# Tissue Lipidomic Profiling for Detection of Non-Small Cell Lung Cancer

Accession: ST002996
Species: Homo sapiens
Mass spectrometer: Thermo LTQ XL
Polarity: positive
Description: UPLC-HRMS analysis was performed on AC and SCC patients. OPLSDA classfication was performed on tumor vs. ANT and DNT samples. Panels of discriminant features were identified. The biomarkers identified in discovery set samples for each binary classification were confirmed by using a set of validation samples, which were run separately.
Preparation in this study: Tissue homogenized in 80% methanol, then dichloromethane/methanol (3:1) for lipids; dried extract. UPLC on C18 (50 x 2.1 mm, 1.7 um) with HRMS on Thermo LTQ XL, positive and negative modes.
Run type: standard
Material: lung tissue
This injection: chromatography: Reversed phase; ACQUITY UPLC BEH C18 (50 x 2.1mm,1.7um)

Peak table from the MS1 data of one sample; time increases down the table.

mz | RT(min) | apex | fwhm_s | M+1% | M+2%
163.1230 | 15.12 | 1.8e5 | 29 | - | -
111.0557 | 15.12 | 1.2e5 | 11 | - | -
875.7078 | 15.14 | 4.1e5 | 13 | 74 | -
870.7539 | 15.14 | 4.1e5 | 15 | - | -
721.5548 | 15.14 | 3.1e5 | 7 | - | -
706.7065 | 15.14 | 3.1e5 | 11 | - | -
1000.8171 | 15.14 | 2.4e5 | 9 | - | -
775.6212 | 15.14 | 2.3e5 | 12 | - | -
292.1278 | 15.14 | 1.7e5 | 13 | - | -
830.7260 | 15.14 | 1.4e5 | 9 | - | -
206.0668 | 15.14 | 1.1e5 | 9 | - | -
839.6524 | 15.16 | 3.0e5 | 15 | 72 | -
802.6401 | 15.16 | 2.7e5 | 13 | - | -
849.6929 | 15.16 | 2.3e5 | 20 | - | -
331.3401 | 15.16 | 1.7e5 | 21 | - | -
891.6810 | 15.16 | 1.5e5 | 9 | - | -
725.7211 | 15.16 | 1.5e5 | 6 | - | -
326.1162 | 15.16 | 1.3e5 | 9 | - | -
423.1474 | 15.20 | 1.9e5 | 56 | - | -
104.1074 | 15.20 | 1.5e5 | 15 | - | -
177.1274 | 15.20 | 1.5e5 | 19 | - | -
119.0858 | 15.20 | 1.3e5 | 19 | - | -
695.4988 | 15.22 | 1.8e5 | 8 | - | -
128.1071 | 15.22 | 1.7e5 | 16 | - | -
142.1227 | 15.22 | 1.6e5 | 15 | - | -
801.6365 | 15.24 | 4.3e5 | 15 | - | -
555.1714 | 15.24 | 2.0e5 | 13 | - | -
827.6522 | 15.26 | 4.9e5 | 13 | 59 | -
730.7040 | 15.26 | 3.9e5 | 7 | - | -
708.7224 | 15.26 | 3.8e5 | 8 | - | -
844.7393 | 15.26 | 2.1e5 | 20 | - | -
502.3164 | 15.26 | 1.9e5 | 16 | - | -
760.6063 | 15.26 | 1.8e5 | 25 | - | -
752.7479 | 15.28 | 4.5e5 | 7 | 43 | -
774.7293 | 15.28 | 4.1e5 | 9 | 66 | -
709.7258 | 15.28 | 3.0e5 | 9 | - | -
131.1625 | 15.28 | 1.7e5 | 7 | - | -
311.1641 | 15.28 | 1.4e5 | 13 | - | -
223.1692 | 15.28 | 1.2e5 | 6 | - | -
742.7044 | 15.30 | 3.1e5 | 5 | - | -
